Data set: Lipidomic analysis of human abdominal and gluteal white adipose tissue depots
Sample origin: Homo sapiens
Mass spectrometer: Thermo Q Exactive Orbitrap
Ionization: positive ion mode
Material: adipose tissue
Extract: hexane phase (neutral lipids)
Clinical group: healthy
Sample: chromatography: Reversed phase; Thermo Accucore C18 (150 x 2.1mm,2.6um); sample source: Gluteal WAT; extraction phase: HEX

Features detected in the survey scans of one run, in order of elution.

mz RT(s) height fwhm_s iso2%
352.3217 198 1.6e5 16 -
376.2706 198 1.4e5 11 -
427.3900 198 5.1e4 27 -
275.2586 200 3.4e5 16 -
330.3372 200 2.1e5 174 -
470.3513 200 1.2e5 176 -
292.2851 200 9.4e4 11 -
371.1020 200 9.1e4 40 -
628.4997 200 8.5e4 107 -
514.8792 200 7.5e4 155 -
427.2463 200 6.3e4 40 -
492.8668 200 6.0e4 48 -
327.2171 200 5.7e4 56 -
768.6356 200 5.5e4 155 -
728.4889 203 2.3e5 11 -
323.1856 203 1.4e5 11 -
558.9050 203 8.4e4 147 -
624.4428 203 7.2e4 80 -
320.3164 203 7.2e4 16 -
251.1648 203 5.9e4 32 -
343.2485 203 5.1e4 118 -
585.5298 203 4.7e4 19 -
702.4953 206 1.5e6 13 -
284.3317 206 9.2e5 197 -
438.3800 206 8.0e5 126 -
472.3644 206 7.6e5 11 -
420.3329 206 7.5e5 547 -
315.2326 206 5.5e5 8 -
267.1233 206 2.4e5 13 -
721.3903 206 2.0e5 11 -
790.5899 206 1.0e5 179 -
505.8560 206 8.6e4 187 -
402.3587 206 7.0e4 88 -
356.2897 206 6.0e4 193 -
793.6759 206 5.6e4 56 -
746.5641 209 1.2e5 198 -
615.4870 209 1.1e5 139 -
356.3894 209 6.9e4 99 -
450.3221 209 6.1e4 43 -
888.7666 209 4.9e4 19 -
